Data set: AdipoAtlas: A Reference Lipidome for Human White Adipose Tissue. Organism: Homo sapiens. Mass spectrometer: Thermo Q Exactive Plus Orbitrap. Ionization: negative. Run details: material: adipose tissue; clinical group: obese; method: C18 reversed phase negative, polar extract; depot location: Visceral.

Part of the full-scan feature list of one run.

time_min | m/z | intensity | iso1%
17.09 | 927.561 | 5.6e4 | 42
17.09 | 864.585 | 4.2e4 | -
17.13 | 764.544 | 2.9e5 | 41
17.13 | 800.613 | 1.6e5 | 18
17.14 | 796.597 | 4.4e5 | -
17.14 | 790.560 | 3.2e5 | 46
17.14 | 566.515 | 3.1e5 | 35
17.14 | 761.553 | 1.3e5 | -
17.14 | 786.528 | 3.6e4 | 55
17.16 | 737.582 | 3.6e4 | -
17.20 | 836.580 | 5.1e5 | -
17.20 | 813.573 | 5.7e4 | -
17.20 | 760.549 | 2.7e5 | -
17.21 | 226.966 | 1.3e5 | -
17.22 | 592.530 | 5.7e4 | 44
17.24 | 837.583 | 2.6e5 | -
17.24 | 878.552 | 2.3e5 | 48
17.24 | 904.568 | 6.0e4 | 55
17.26 | 946.539 | 7.6e4 | 53
17.26 | 788.544 | 6.9e4 | 53
17.26 | 256.955 | 4.5e4 | -
17.26 | 710.554 | 3.8e4 | -
17.27 | 160.976 | 6.5e4 | -
17.27 | 653.480 | 5.0e4 | -
17.27 | 785.553 | 4.7e4 | -
17.27 | 858.546 | 3.7e4 | -
17.27 | 765.526 | 3.6e4 | -
17.28 | 226.966 | 1.6e5 | -
17.28 | 840.575 | 6.8e4 | -
17.31 | 226.966 | 1.5e5 | -
17.31 | 709.551 | 9.7e4 | -
17.31 | 784.549 | 9.4e4 | -
17.32 | 838.560 | 1.3e5 | 56
17.35 | 841.579 | 3.6e4 | -
17.37 | 115.920 | 1.5e5 | -
17.37 | 672.497 | 1.4e5 | -
17.39 | 673.500 | 5.9e4 | -
17.40 | 134.865 | 8.6e5 | -
17.40 | 790.500 | 5.4e5 | 45
17.40 | 839.599 | 2.8e5 | 29
17.40 | 816.515 | 2.3e5 | 51
17.40 | 184.007 | 2.2e5 | -
17.40 | 858.487 | 1.8e5 | 45
17.40 | 884.502 | 8.2e4 | 50
17.40 | 690.507 | 7.2e4 | 44
17.40 | 852.470 | 6.2e4 | -
17.40 | 926.474 | 5.9e4 | -
17.40 | 736.549 | 4.1e4 | 44
17.43 | 751.537 | 4.5e4 | -
17.45 | 146.961 | 1.0e5 | -
17.45 | 614.536 | 4.2e4 | -
17.46 | 838.596 | 5.2e5 | -
17.46 | 226.966 | 1.3e5 | -
17.46 | 906.584 | 6.5e4 | -
17.46 | 160.976 | 5.6e4 | -
17.46 | 952.489 | 3.6e4 | 60
17.46 | 1260.023 | 3.5e4 | 87
17.47 | 854.552 | 3.9e5 | -
17.47 | 775.548 | 6.3e4 | -
17.47 | 990.526 | 5.6e4 | -
17.48 | 134.865 | 8.5e5 | -
17.48 | 572.481 | 7.9e5 | -
17.48 | 574.478 | 2.6e5 | -
17.48 | 650.497 | 1.9e5 | -
17.48 | 922.539 | 1.4e5 | 58
17.48 | 608.506 | 1.3e5 | -
17.48 | 762.565 | 1.1e5 | 41
17.48 | 626.536 | 7.6e4 | -
17.48 | 856.558 | 5.6e4 | -
17.48 | 263.877 | 5.4e4 | -
17.48 | 679.495 | 4.0e4 | 48
17.49 | 880.568 | 1.4e5 | 53
17.49 | 536.503 | 1.2e5 | -
17.50 | 774.543 | 9.8e4 | -
17.51 | 948.555 | 5.7e4 | -
17.52 | 573.484 | 3.0e5 | 17
17.52 | 206.972 | 2.2e5 | 8
17.52 | 599.500 | 2.1e5 | 35
17.52 | 855.555 | 1.8e5 | -
17.52 | 814.559 | 7.6e4 | -
17.52 | 651.501 | 7.4e4 | -
17.52 | 582.485 | 6.1e4 | -
17.52 | 609.509 | 5.3e4 | -
17.52 | 160.976 | 6.1e4 | -
17.52 | 537.506 | 4.7e4 | -
17.53 | 607.510 | 3.6e4 | -
17.54 | 817.579 | 1.1e5 | -
17.54 | 815.564 | 3.9e4 | -
17.55 | 206.972 | 2.5e5 | 7
17.56 | 242.943 | 3.7e5 | -
17.57 | 816.575 | 2.1e5 | -
17.57 | 100.905 | 1.6e5 | -
17.58 | 316.947 | 3.0e5 | -
17.58 | 108.935 | 1.7e5 | -
17.58 | 855.594 | 1.2e5 | -
17.58 | 822.565 | 5.2e4 | -
17.58 | 922.576 | 3.8e4 | -
17.58 | 160.976 | 7.2e4 | -
17.58 | 164.927 | 5.8e4 | -
17.58 | 304.914 | 4.9e4 | -
17.59 | 226.966 | 1.7e5 | -
17.59 | 378.918 | 1.5e5 | -
17.59 | 834.487 | 8.3e4 | 63
17.59 | 446.905 | 7.4e4 | -
17.59 | 129.975 | 5.4e4 | -
17.59 | 186.929 | 5.2e4 | -
17.59 | 824.581 | 4.8e4 | -
17.59 | 778.538 | 4.1e4 | 60
17.60 | 699.516 | 8.2e5 | 23
17.60 | 248.960 | 4.1e5 | 6
17.60 | 854.591 | 2.5e5 | -
17.60 | 310.931 | 1.9e5 | -
17.60 | 742.539 | 1.4e5 | -
17.60 | 254.917 | 4.4e4 | -
17.60 | 793.519 | 4.3e4 | -
17.60 | 902.474 | 4.3e4 | -
17.61 | 134.865 | 9.2e5 | -
17.61 | 294.953 | 7.3e4 | -
17.61 | 362.940 | 6.9e4 | -
17.63 | 725.531 | 3.1e5 | 23
17.63 | 180.973 | 2.1e5 | -
17.63 | 108.935 | 1.3e5 | -
17.63 | 384.935 | 1.2e5 | -
17.63 | 792.516 | 9.3e4 | -
17.63 | 452.922 | 7.9e4 | -
17.63 | 238.931 | 5.0e4 | -
17.63 | 946.578 | 4.5e4 | 59
17.63 | 856.597 | 4.3e4 | -
17.63 | 514.893 | 4.2e4 | -
17.63 | 313.078 | 4.2e4 | -
17.64 | 766.500 | 2.4e5 | 48
17.64 | 629.510 | 2.2e5 | 39
17.64 | 139.007 | 1.8e5 | -
17.64 | 743.542 | 6.6e4 | -
17.64 | 306.919 | 5.7e4 | -
17.64 | 1207.767 | 4.4e4 | -
17.65 | 102.957 | 8.5e4 | -
17.65 | 726.498 | 6.4e4 | 49
17.65 | 598.497 | 5.4e4 | -
17.65 | 165.040 | 4.5e4 | -
17.66 | 608.526 | 6.8e5 | 39
17.66 | 724.528 | 6.2e5 | -
17.66 | 814.597 | 4.0e5 | -
17.66 | 680.508 | 3.8e5 | 43
17.66 | 878.591 | 3.3e5 | 55
17.66 | 792.554 | 3.3e5 | 58
17.66 | 568.521 | 9.6e4 | -
17.66 | 239.059 | 9.2e4 | -
17.66 | 656.546 | 9.1e4 | 37
17.66 | 638.516 | 9.0e4 | 38
17.66 | 882.583 | 5.4e4 | 56
17.66 | 857.571 | 4.2e4 | -
17.66 | 592.511 | 4.1e4 | 42
17.66 | 223.028 | 3.7e4 | -
17.67 | 816.603 | 5.5e4 | -
17.68 | 146.961 | 1.1e5 | -
17.70 | 567.518 | 4.6e5 | -
17.70 | 615.530 | 1.2e5 | -
17.70 | 610.532 | 5.3e4 | -
17.71 | 815.600 | 2.0e5 | -
17.71 | 856.568 | 8.3e4 | -
17.71 | 914.534 | 5.5e4 | -
17.71 | 911.570 | 4.6e4 | 56
17.72 | 788.581 | 7.0e5 | 50
17.72 | 843.583 | 1.5e5 | 50
17.72 | 612.499 | 3.7e4 | -
17.73 | 184.007 | 1.8e5 | -
17.74 | 766.538 | 6.3e4 | 67
17.77 | 108.935 | 1.3e5 | -
17.78 | 872.562 | 8.1e5 | 50
17.78 | 715.572 | 6.0e4 | -
17.78 | 827.627 | 5.9e4 | -
17.78 | 846.547 | 2.9e5 | 45
17.78 | 184.007 | 1.8e5 | -
17.78 | 736.528 | 1.3e5 | 43
17.78 | 794.546 | 9.8e4 | 61
17.78 | 941.553 | 9.3e4 | -
17.78 | 790.538 | 6.2e4 | 54
17.78 | 935.536 | 4.2e4 | -
17.83 | 804.615 | 8.9e4 | 44
17.84 | 807.584 | 3.6e5 | -
17.84 | 804.536 | 8.8e4 | -
17.84 | 804.625 | 3.9e4 | -
17.84 | 201.146 | 3.9e4 | -
17.85 | 874.569 | 1.2e5 | 28
17.85 | 804.607 | 5.7e4 | 63
17.86 | 772.549 | 1.1e5 | 47
17.86 | 744.553 | 7.3e4 | -
17.87 | 808.587 | 5.5e4 | -
17.88 | 581.525 | 7.0e4 | 32
17.88 | 745.553 | 5.7e4 | -
17.88 | 596.525 | 4.8e4 | 46
17.89 | 184.007 | 1.5e5 | -
17.90 | 856.537 | 3.8e4 | -
17.91 | 934.533 | 6.3e4 | -
17.96 | 822.565 | 2.3e5 | 48
17.96 | 184.007 | 1.5e5 | -
17.97 | 584.525 | 4.6e5 | 36
17.97 | 856.597 | 4.0e5 | 20
17.97 | 802.615 | 2.0e5 | 27
